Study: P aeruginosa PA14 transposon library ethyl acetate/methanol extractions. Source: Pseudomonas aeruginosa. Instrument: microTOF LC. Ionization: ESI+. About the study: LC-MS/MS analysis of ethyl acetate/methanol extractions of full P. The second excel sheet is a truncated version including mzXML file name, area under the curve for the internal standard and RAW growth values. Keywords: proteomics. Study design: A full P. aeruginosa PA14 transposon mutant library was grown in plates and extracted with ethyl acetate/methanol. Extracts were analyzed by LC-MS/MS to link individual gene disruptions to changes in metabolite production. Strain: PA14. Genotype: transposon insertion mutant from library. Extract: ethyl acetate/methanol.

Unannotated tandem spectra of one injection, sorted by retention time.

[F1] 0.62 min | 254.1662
254.165:89 237.115:26 235.958:35 234.955:98 231.001:28 220.107:29 198.931:28 196.114:117 195.114:1000 194.126:80 191.142:24 168.129:23 167.119:229 166.071:31 154.081:22 153.070:27 137.077:22 125.071:77 122.094:39 113.041:22 98.061:51

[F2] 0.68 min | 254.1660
254.165:118 234.945:57 216.935:68 198.933:47 196.116:456 195.114:1000 167.121:286 166.131:78 165.078:83 154.071:49 150.093:43 139.129:66 134.071:43 126.076:43 125.076:68 122.094:52 117.068:49 113.964:52 98.061:92 97.076:53 82.060:53 68.050:53

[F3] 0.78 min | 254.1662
254.167:175 234.949:79 216.134:55 215.077:72 197.122:75 196.117:483 195.111:1000 194.131:116 174.985:75 169.137:110 167.118:425 158.078:79 151.105:86 143.013:106 125.068:99 116.070:96 99.061:65

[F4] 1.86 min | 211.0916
211.088:1000 197.064:62 196.064:581 184.096:84 183.093:369 182.083:62 181.077:83 179.064:43 169.074:154 168.069:755 167.062:68 162.111:27 142.982:37 138.124:47 120.080:35 117.054:30 109.071:32 91.052:34 86.092:28 84.081:27 83.056:26 82.054:26

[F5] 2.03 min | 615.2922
615.286:109 597.267:61 416.170:57 407.169:50 377.678:82 370.174:84 368.160:116 363.045:55 351.167:123 341.180:87 333.166:79 310.191:52 247.112:1000 244.155:52 240.129:50 229.160:86 205.091:104 195.120:92 181.102:62 129.107:113 120.059:61 70.065:54

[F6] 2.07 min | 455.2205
421.205:63 391.125:49 344.133:46 341.219:49 258.175:46 245.123:125 243.134:50 229.154:59 223.078:43 216.143:180 215.141:1000 213.093:69 211.172:52 195.078:50 189.095:46 181.096:61 169.128:49 167.085:46 158.095:59 152.102:42 84.050:52 70.070:46

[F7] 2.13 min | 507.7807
474.211:323 473.224:215 363.182:231 346.152:279 345.170:245 337.202:126 328.686:179 315.182:158 314.173:615 302.161:153 272.144:128 266.127:484 263.135:159 246.121:130 237.117:173 235.119:215 217.118:1000 209.089:187 191.087:211 181.099:165 155.090:181 70.063:159

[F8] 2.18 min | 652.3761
649.264:64 634.358:82 583.827:62 573.294:62 490.224:75 437.248:64 355.157:86 347.083:64 339.203:260 322.173:261 321.194:86 315.171:112 314.172:1000 294.141:84 276.172:91 260.042:82 226.125:84 217.119:473 208.115:152 196.118:62 191.081:132 181.100:102

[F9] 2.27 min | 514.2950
477.576:78 416.220:217 415.222:1000 401.208:60 383.194:231 347.832:86 318.175:87 302.135:128 300.153:67 285.123:122 284.125:856 266.110:63 263.134:61 256.127:214 254.161:110 243.135:185 197.128:302 187.071:96 169.136:113 155.084:502 149.971:58 70.068:69

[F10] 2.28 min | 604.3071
490.239:117 489.232:517 461.251:108 441.234:354 373.158:100 361.191:121 360.199:356 327.175:160 326.172:876 293.111:106 262.131:141 261.125:1000 245.112:166 234.131:181 233.130:459 227.102:600 201.123:166 198.134:164 197.131:330 169.134:601 136.076:235 116.070:124

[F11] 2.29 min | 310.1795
308.112:647 290.101:53 272.099:38 264.113:40 263.110:181 262.109:1000 244.098:94 234.083:28 226.086:27 221.107:27 217.105:94 216.102:454 202.087:42 198.089:71 190.081:33 174.096:31 162.089:48 161.081:33 147.120:27 134.060:53 125.075:26 120.080:28

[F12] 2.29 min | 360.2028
336.314:107 308.106:77 306.118:94 295.100:104 286.149:151 278.128:89 241.085:79 235.107:94 233.137:109 232.106:69 230.159:233 229.157:1000 217.136:97 206.106:94 201.103:141 197.144:74 167.087:82 120.080:114 104.050:139 86.092:77 71.047:82 70.062:171

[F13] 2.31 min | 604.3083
490.238:157 489.237:401 461.237:107 441.235:278 361.189:144 360.193:553 344.188:119 327.179:146 326.172:729 262.133:96 261.124:858 245.115:139 233.130:722 229.121:214 227.106:691 201.123:89 197.128:906 169.135:1000 136.077:310 116.070:257 72.083:90 70.069:102

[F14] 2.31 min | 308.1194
291.111:40 290.101:92 283.200:42 273.091:43 272.091:42 264.113:53 263.113:182 262.107:1000 260.124:42 253.170:47 245.102:59 244.122:46 241.087:53 234.077:44 233.098:42 217.104:89 216.104:654 198.086:93 186.096:42 181.100:88 174.092:43 160.086:44

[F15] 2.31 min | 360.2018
312.188:58 269.145:46 264.155:52 248.115:77 231.107:47 230.166:112 229.155:1000 227.959:55 217.128:96 195.084:46 185.061:50 183.078:54 181.091:55 169.133:58 166.055:46 159.102:49 151.121:58 150.085:55 137.107:52 104.052:87 74.060:54 70.066:137

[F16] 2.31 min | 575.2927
470.246:161 429.204:344 428.211:1000 368.971:95 363.157:95 331.160:518 323.169:221 314.136:103 308.118:95 246.133:143 245.128:455 234.104:208 229.149:101 226.120:214 223.154:113 218.136:221 217.134:917 216.098:198 195.113:168 127.087:101 120.082:332 115.087:106

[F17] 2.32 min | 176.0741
162.046:71 161.042:42 160.072:124 159.070:1000 158.058:103 144.044:63 134.064:57 130.066:442 121.053:50 120.047:141 119.035:67 116.049:69 115.056:40 107.070:61 106.064:69 65.963:42

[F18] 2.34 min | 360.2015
360.196:49 352.113:31 334.249:29 296.185:29 290.715:29 263.137:89 239.141:34 230.159:134 229.155:1000 217.130:46 211.143:42 209.127:31 201.114:64 181.091:47 177.108:34 172.063:31 131.976:28 106.050:34 104.055:84 102.059:32 99.093:33 70.064:208

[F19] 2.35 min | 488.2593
432.172:110 358.167:123 342.193:189 341.186:840 324.161:140 291.966:116 282.107:110 272.133:126 247.052:113 245.123:475 244.130:1000 243.140:123 241.097:136 233.131:136 227.104:369 218.131:173 217.132:807 215.134:116 147.074:442 146.958:173 141.106:120 74.055:113

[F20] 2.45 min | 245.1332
245.136:104 228.100:67 217.136:60 200.110:65 189.138:58 184.149:51 173.118:69 172.113:56 159.074:65 154.074:1000 126.071:65 120.083:146 109.065:60 98.061:58

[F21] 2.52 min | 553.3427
553.339:125 440.250:261 343.197:118 326.184:86 325.188:180 310.152:42 309.144:180 308.166:43 307.183:42 280.162:37 267.128:78 264.131:49 239.139:67 230.155:119 229.155:1000 213.108:36 212.104:356 211.145:180 195.077:68 184.108:73 183.149:172 167.082:157

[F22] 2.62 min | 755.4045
510.227:130 483.236:78 460.160:70 441.257:92 440.248:645 424.219:167 423.210:135 422.246:56 365.161:58 338.141:80 316.150:84 314.155:76 309.137:68 300.111:120 230.158:163 229.154:1000 213.112:139 212.103:416 195.078:106 183.147:64 167.083:64 86.098:56

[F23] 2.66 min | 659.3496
659.340:146 613.346:113 491.255:188 412.136:178 363.166:133 360.184:126 345.188:298 344.180:1000 327.201:117 326.175:165 302.150:149 298.143:285 245.142:243 230.120:243 229.127:113 227.102:479 199.114:142 170.095:126 169.101:543 141.102:281 120.080:129 70.065:113

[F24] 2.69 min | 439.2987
327.211:21 326.208:157 324.224:45 230.164:23 229.155:219 212.146:120 211.145:957 185.150:29 184.154:77 183.150:1000 116.072:196 98.059:31 86.096:147 70.065:101

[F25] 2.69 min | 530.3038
397.262:61 383.227:266 337.224:84 333.142:61 302.146:73 287.181:79 286.175:276 284.128:122 277.735:73 257.110:64 245.132:164 231.153:94 230.160:102 229.156:1000 217.132:197 183.150:63 159.090:60 156.079:60 155.082:233 129.100:86 127.088:289 120.077:78

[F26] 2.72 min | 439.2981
342.043:32 334.738:27 327.217:81 326.216:153 325.236:31 324.226:33 230.163:35 229.156:248 212.151:83 211.145:1000 189.077:32 184.154:64 183.151:778 126.054:43 120.082:45 119.083:24 116.072:109 114.094:28 98.058:29 87.100:24 86.094:124 70.063:78

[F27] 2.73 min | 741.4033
741.398:600 594.315:184 513.290:170 512.286:309 485.292:163 484.291:379 440.260:165 399.203:107 366.223:126 365.219:293 337.221:112 302.140:112 284.133:153 245.122:165 230.114:1000 217.136:219 188.146:105 183.147:137 156.084:123 155.077:428 148.857:102 120.079:205

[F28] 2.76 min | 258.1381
241.127:74 240.126:464 238.068:72 212.128:100 195.129:105 194.117:1000 184.102:76 175.063:209 170.062:72 168.123:70 167.127:133 166.123:593 147.074:78 140.071:155 138.094:157 124.084:96 113.086:98 112.111:177 110.063:70 97.067:144 96.077:68 95.086:74

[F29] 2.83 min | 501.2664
337.223:168 302.171:104 269.163:207 261.127:193 252.132:132 245.124:132 233.131:213 230.111:1000 229.102:165 224.142:160 217.135:171 213.082:193 212.147:104 204.143:168 188.105:126 184.149:132 184.071:132 183.153:359 155.086:241 138.131:98 136.076:177 127.087:120

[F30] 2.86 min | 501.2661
399.203:84 365.220:154 337.231:256 329.199:120 302.148:140 262.123:74 261.126:184 252.136:138 245.134:192 233.124:225 230.115:1000 229.096:69 224.144:76 217.135:194 213.087:228 184.154:71 183.147:146 155.083:120 136.080:156 121.088:113 120.080:164 70.064:123

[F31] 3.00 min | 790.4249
790.426:195 562.255:110 561.105:80 530.301:96 515.116:89 397.198:73 393.207:87 384.240:263 383.227:1000 363.190:75 311.134:75 286.175:190 268.163:103 261.130:193 245.128:127 233.134:232 229.151:343 217.139:77 173.084:92 137.077:85 132.086:85 120.080:70

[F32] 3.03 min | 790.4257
530.295:109 477.256:94 448.205:86 437.208:67 390.189:84 385.238:136 384.231:281 383.228:1000 318.150:105 302.157:147 287.177:73 286.176:287 285.188:71 261.116:216 252.137:123 233.126:98 229.156:830 217.140:113 155.081:142 148.072:71 137.077:65 136.075:111

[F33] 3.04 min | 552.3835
508.166:53 492.159:68 439.290:68 422.277:76 390.229:72 358.130:61 342.255:57 324.225:74 306.218:74 305.148:70 255.172:55 244.135:68 230.158:104 229.152:1000 211.145:260 209.090:53 196.082:84 183.145:149 165.095:55 127.087:57 116.070:157 102.052:65

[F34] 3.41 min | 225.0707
225.067:183 208.058:61 207.056:310 197.073:81 180.064:211 179.060:1000 178.053:24 171.055:31 170.060:62 153.045:52 152.050:66 97.091:22

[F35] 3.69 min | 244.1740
244.171:1000 242.160:151 241.919:76 214.134:59 186.083:33 185.080:66 184.074:149 175.052:45 173.076:99 172.076:552 170.062:54 169.083:45 160.077:127 159.069:868 158.055:106 146.063:68 145.055:127

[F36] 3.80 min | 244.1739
242.157:84 188.061:126 187.093:114 185.084:73 175.065:321 174.059:126 173.823:73 173.076:134 172.080:61 168.081:95 160.069:317 159.070:1000 158.055:88 152.944:118 147.066:103 146.055:80 143.082:99 133.011:214 70.062:122

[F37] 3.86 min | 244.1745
244.171:1000 242.158:92 216.191:58 186.057:48 185.084:51 184.079:280 176.066:39 175.061:104 173.080:31 172.079:234 160.073:71 159.066:570 158.062:219 147.066:63 146.055:48 145.055:36 120.045:58

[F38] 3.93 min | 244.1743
242.152:155 187.097:23 186.087:43 185.083:74 184.077:146 175.062:21 173.081:84 172.075:276 170.062:41 168.088:59 160.071:132 159.069:1000 158.061:62 150.112:20 146.055:43 144.071:21 130.063:43 118.063:35

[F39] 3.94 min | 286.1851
270.188:117 268.163:104 228.142:95 214.094:145 212.099:136 202.226:95 200.079:158 198.092:391 197.087:151 196.063:107 188.074:120 185.089:233 184.075:647 183.067:104 176.059:107 175.060:543 172.080:240 162.053:366 159.067:1000 158.057:240 146.063:196 115.056:107

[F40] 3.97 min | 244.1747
244.171:1000 242.153:15 198.078:11 186.092:28 184.071:33 175.060:14 173.082:43 172.077:149 162.054:10 161.080:17 160.072:126 159.068:436 158.055:22 146.057:44 145.050:18 144.052:9 120.043:11

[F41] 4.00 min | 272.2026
272.200:1000 270.186:552 227.132:39 200.080:54 199.092:37 198.086:67 191.980:41 188.061:66 187.965:47 186.089:161 185.085:207 184.076:404 175.062:73 174.083:41 173.084:93 172.074:227 168.081:46 162.054:33 160.068:47 159.067:305 158.062:39 130.063:73

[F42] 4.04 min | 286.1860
284.209:129 269.186:143 214.125:199 212.107:286 199.096:366 198.091:523 186.083:442 185.084:219 184.076:843 183.068:286 175.061:679 173.084:122 172.076:400 162.056:219 160.068:202 159.069:1000 158.059:223 156.089:192 147.066:467 145.045:192 129.073:129 89.038:125

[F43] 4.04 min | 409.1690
372.173:750 313.195:722 290.106:611 289.113:778 283.157:1000 273.038:583 267.057:778 229.096:944

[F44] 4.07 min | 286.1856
268.178:168 226.124:278 212.103:232 200.093:99 199.091:263 198.090:864 196.082:97 189.080:87 186.087:350 185.084:85 184.078:412 183.071:261 176.072:93 175.061:251 174.986:104 174.054:97 172.076:485 162.056:275 160.077:137 159.069:1000 158.061:219 130.065:118

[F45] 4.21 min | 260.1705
189.076:67 188.071:222 176.067:172 175.064:1000 174.057:21 162.057:25 148.073:37 147.068:222 146.061:159

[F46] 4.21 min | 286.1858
284.196:140 240.139:179 226.121:118 212.112:111 202.086:112 199.098:200 198.090:1000 188.074:122 186.064:268 185.080:273 184.076:620 183.066:229 176.071:119 175.062:220 174.056:126 173.078:167 172.078:584 162.055:349 160.074:113 159.068:988 158.062:121 146.063:122

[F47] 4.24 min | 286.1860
286.182:1000 284.201:58 240.137:79 226.122:106 212.106:76 202.090:63 199.097:174 198.093:528 188.070:73 186.074:66 185.084:192 184.076:448 183.070:197 176.069:74 175.065:180 174.059:79 172.076:256 162.054:221 160.075:134 159.069:587 158.062:115 146.057:79

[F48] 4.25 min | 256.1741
256.174:759 253.962:142 240.128:117 216.923:185 200.065:278 198.922:179 188.070:315 187.087:148 186.059:1000 185.084:401 184.074:673 176.074:228 175.064:685 174.968:148 173.076:185 172.079:642 168.081:346 159.067:340 158.055:136 146.819:167 146.059:525 140.040:204

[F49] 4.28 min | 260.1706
258.177:45 202.089:21 189.079:51 188.071:223 186.056:45 176.067:117 175.063:1000 174.056:36 159.068:39 147.068:218 146.060:193

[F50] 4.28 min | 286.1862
240.134:119 226.122:90 212.112:145 202.086:78 200.092:76 199.096:154 198.091:665 188.072:112 186.087:356 185.083:333 184.074:805 183.071:193 176.069:108 175.061:303 174.053:93 173.078:110 172.075:332 162.056:385 159.068:1000 158.062:210 156.081:83 146.062:123

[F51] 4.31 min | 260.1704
258.151:57 189.075:51 188.070:252 186.057:42 176.067:130 175.063:1000 174.055:29 162.052:28 159.072:23 158.064:20 147.067:214 146.060:164

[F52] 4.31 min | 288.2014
286.181:693 240.140:43 226.120:95 212.109:54 202.089:40 199.095:87 198.091:357 188.073:71 186.085:258 185.082:66 184.075:235 183.069:110 176.074:110 175.063:189 173.084:60 172.077:282 162.054:333 160.074:101 159.068:1000 158.060:158 156.081:49 146.059:39

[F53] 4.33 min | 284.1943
240.138:366 226.124:261 212.109:124 199.101:186 198.091:920 196.076:90 188.070:121 186.060:428 185.083:208 184.076:1000 183.072:223 176.070:87 175.062:221 174.052:335 172.075:441 170.068:88 162.056:422 160.074:139 159.071:581 158.063:316 156.071:124 132.046:79

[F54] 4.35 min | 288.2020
286.180:483 240.138:55 212.107:68 200.107:62 199.097:58 198.091:260 188.075:85 186.091:409 185.079:83 184.077:305 183.070:128 176.071:119 175.063:331 173.079:56 172.077:299 163.057:43 162.055:267 160.073:164 159.069:1000 158.061:189 144.047:42 130.066:68

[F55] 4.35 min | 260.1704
258.153:118 252.947:38 202.087:23 189.077:100 188.074:131 187.062:33 186.059:116 176.066:138 175.064:1000 162.054:49 159.064:30 158.061:23 147.067:155 146.058:61 130.072:29

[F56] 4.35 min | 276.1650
276.162:194 274.184:1000 274.087:59 273.206:202 214.125:49 202.094:60 200.108:89 189.079:69 188.071:150 186.088:95 177.090:37 176.068:150 175.063:587 172.078:179 162.056:163 160.071:128 159.070:491 158.061:34 147.069:92 146.061:50 119.051:44 93.052:40

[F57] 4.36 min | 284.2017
284.204:174 268.173:117 240.135:188 226.118:136 212.110:144 201.078:136 199.097:189 198.090:1000 188.076:111 186.057:233 185.084:139 184.077:917 183.069:185 175.063:275 174.057:150 172.077:382 171.072:111 162.054:316 160.076:139 159.069:610 158.061:451 146.060:193

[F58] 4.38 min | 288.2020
286.181:326 270.185:39 240.139:34 200.103:43 198.091:158 188.072:61 186.089:299 185.083:54 184.077:208 183.068:61 176.072:79 175.063:168 173.079:45 172.076:251 163.058:33 162.056:306 160.073:135 159.068:1000 158.059:117 156.079:37 144.041:37 130.062:38

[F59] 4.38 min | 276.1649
276.162:167 274.185:840 273.202:203 258.151:51 228.135:55 202.083:78 188.073:237 187.089:55 176.067:104 175.062:1000 174.058:51 173.078:97 172.078:134 162.060:51 160.072:48 159.068:115 148.072:65 147.069:107 146.051:114 134.056:48 123.074:49 118.063:61

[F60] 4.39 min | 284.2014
284.199:109 268.171:138 240.138:167 227.122:97 226.121:149 212.107:182 202.087:165 199.091:174 198.091:717 186.057:337 185.081:303 184.075:1000 183.069:287 176.072:81 175.063:452 174.054:179 172.075:297 162.053:307 159.068:386 158.062:362 156.078:109 146.057:119

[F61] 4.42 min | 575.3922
535.332:39 516.129:75 414.247:73 378.905:77 376.984:65 368.041:54 339.020:62 290.193:119 289.199:258 288.199:1000 287.182:222 286.183:611 242.931:67 226.096:39 199.093:56 191.098:52 185.084:56 159.071:104

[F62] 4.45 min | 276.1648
276.168:88 274.179:1000 273.204:132 222.126:21 216.130:31 202.090:65 189.079:63 188.068:193 177.057:31 176.069:75 175.061:585 174.077:29 161.084:21 160.067:38 159.074:25 156.089:25 147.068:108 146.058:87 133.053:28 130.081:20 116.049:28 115.049:25

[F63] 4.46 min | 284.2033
268.170:107 240.138:103 212.106:163 202.088:166 199.098:203 198.092:1000 196.076:96 188.073:115 186.056:382 185.084:336 184.076:957 183.068:269 176.068:149 175.065:157 174.055:151 173.079:86 172.076:293 162.054:262 160.075:133 159.068:590 158.061:325 146.059:155
